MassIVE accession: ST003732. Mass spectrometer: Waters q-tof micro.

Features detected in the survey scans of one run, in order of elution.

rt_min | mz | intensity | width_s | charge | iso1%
0.80 | 505.223 | 3.3e3 | 3 | - | -
0.80 | 550.276 | 1.7e3 | 2 | - | -
0.81 | 480.354 | 1.7e3 | 2 | 1 | 30
0.84 | 214.252 | 2.4e3 | 3 | - | -
0.84 | 319.286 | 2.4e3 | 3 | 1 | 16
0.85 | 653.298 | 3.4e3 | 3 | 1 | 31
0.85 | 363.310 | 2.0e3 | 3 | 1 | 20
0.85 | 274.273 | 1.8e3 | 3 | 1 | 26
0.85 | 526.360 | 4.2e3 | 3 | 2 | 64
0.85 | 711.353 | 2.1e3 | 2 | - | -
0.85 | 319.282 | 1.5e3 | 3 | - | -
0.85 | 675.281 | 1.8e3 | 4 | 1 | 34
0.86 | 691.255 | 6.6e3 | 4 | 1 | 36
0.86 | 698.356 | 3.7e3 | 3 | 1 | 45
0.86 | 556.442 | 2.3e3 | 3 | 1 | 38
0.86 | 407.338 | 1.4e3 | 3 | - | -
0.86 | 424.362 | 2.2e3 | 3 | 1 | 24
0.86 | 699.352 | 1.4e3 | 2 | 1 | 27
0.86 | 670.325 | 6.9e3 | 3 | 1 | 36
0.86 | 230.248 | 6.4e3 | 4 | - | -
0.86 | 468.388 | 4.2e3 | 3 | 1 | 25
0.87 | 512.415 | 3.8e3 | 3 | - | -
0.87 | 372.309 | 2.8e3 | 4 | 1 | 39
0.87 | 600.470 | 1.6e3 | 3 | - | -
0.87 | 711.344 | 1.6e3 | 3 | 1 | 58
0.91 | 301.142 | 5.0e3 | 4 | - | -
0.91 | 398.327 | 1.1e4 | 4 | - | -
0.91 | 129.055 | 1.8e3 | 2 | - | -
0.93 | 399.328 | 2.9e3 | 3 | - | -
0.93 | 544.338 | 2.1e3 | 2 | 1 | 24
0.93 | 489.227 | 7.8e3 | 3 | 1 | 34
0.93 | 374.326 | 1.7e3 | 3 | - | -
0.94 | 448.342 | 3.7e3 | 3 | 1 | 29
0.94 | 534.280 | 2.6e3 | 2 | 1 | 37
0.94 | 369.169 | 1.4e3 | 4 | - | -
0.95 | 534.286 | 2.4e3 | 1 | 1 | 41
0.95 | 494.324 | 2.1e3 | 5 | - | -
0.98 | 228.269 | 3.8e3 | 3 | - | -
0.98 | 332.332 | 4.8e3 | 3 | 1 | 27
0.99 | 425.216 | 2.4e3 | 3 | 1 | 34
0.99 | 424.344 | 2.7e3 | 6 | - | -
0.99 | 441.190 | 2.3e3 | 3 | - | -
1.03 | 325.323 | 4.6e3 | 3 | 1 | 24
1.04 | 185.117 | 4.2e3 | 3 | - | -
1.05 | 242.285 | 1.0e4 | 3 | 1 | 21
1.08 | 731.142 | 2.3e3 | 1 | 1 | 44
1.09 | 751.235 | 1.6e3 | 3 | - | -
1.09 | 710.207 | 4.2e3 | 4 | 1 | 46
1.09 | 731.136 | 2.8e3 | 4 | - | -
1.09 | 258.279 | 2.1e3 | 6 | - | -
1.10 | 776.576 | 2.1e3 | 3 | 1 | 31
1.10 | 738.238 | 1.9e3 | 3 | 1 | 46
1.10 | 540.447 | 1.9e3 | 3 | 1 | 37
1.10 | 584.477 | 1.5e3 | 2 | - | -
1.10 | 496.418 | 2.6e3 | 4 | - | -
1.11 | 732.546 | 2.6e3 | 1 | - | -
1.11 | 401.345 | 5.4e3 | 4 | 1 | 18
1.12 | 446.421 | 2.6e3 | 3 | - | -
1.12 | 496.343 | 4.4e3 | 2 | - | -
1.13 | 688.519 | 4.4e3 | 3 | 1 | 26
1.13 | 504.463 | 1.9e3 | 3 | - | -
1.14 | 732.546 | 2.2e3 | 1 | - | -
1.15 | 644.496 | 6.1e3 | 2 | 1 | 31
1.15 | 228.232 | 3.9e3 | 2 | - | -
1.15 | 427.362 | 7.0e3 | 3 | - | -
1.15 | 282.280 | 2.8e3 | 4 | - | -
1.15 | 280.097 | 2.2e3 | 3 | 1 | 23
1.16 | 601.471 | 1.9e3 | 3 | - | -
1.16 | 428.365 | 1.4e3 | 2 | - | -
1.17 | 600.469 | 5.6e3 | 3 | - | -
1.18 | 572.452 | 5.4e3 | 3 | 1 | 33
1.19 | 556.442 | 6.7e3 | 3 | 1 | 31
1.19 | 104.107 | 2.2e3 | 3 | 1 | 9
1.19 | 401.342 | 1.5e3 | 2 | - | -
1.20 | 498.353 | 1.9e3 | 2 | - | -
1.20 | 343.332 | 3.1e3 | 3 | - | -
1.21 | 495.389 | 2.1e3 | 3 | - | -
1.21 | 352.321 | 1.5e3 | 4 | - | -
1.21 | 512.415 | 7.1e3 | 3 | 1 | 34
1.22 | 522.356 | 1.1e4 | 4 | 1 | 32
1.22 | 434.338 | 3.5e3 | 6 | 1 | 29
1.22 | 556.435 | 2.8e3 | 1 | - | -
1.22 | 681.342 | 5.6e3 | 4 | - | -
1.22 | 710.395 | 3.6e3 | 4 | - | -
1.22 | 451.363 | 2.9e3 | 4 | - | -
1.24 | 468.388 | 5.4e3 | 3 | 1 | 25
1.24 | 556.452 | 2.2e3 | 1 | - | -
1.24 | 452.371 | 1.7e3 | 3 | - | -
1.24 | 660.290 | 4.3e3 | 4 | 1 | 24
1.25 | 428.374 | 4.4e3 | 5 | - | -
1.25 | 256.299 | 3.3e3 | 4 | 1 | 14
1.26 | 407.336 | 8.1e3 | 3 | - | -
1.26 | 424.365 | 2.9e3 | 3 | - | -
1.26 | 242.286 | 1.7e3 | 2 | - | -
1.27 | 360.361 | 1.9e3 | 2 | - | -
1.28 | 363.311 | 5.6e3 | 3 | - | -
1.29 | 614.496 | 1.4e3 | 1 | - | -
1.30 | 480.344 | 7.3e3 | 3 | 1 | 29
1.31 | 658.506 | 1.5e3 | 2 | - | -
1.31 | 526.432 | 1.5e3 | 6 | - | -
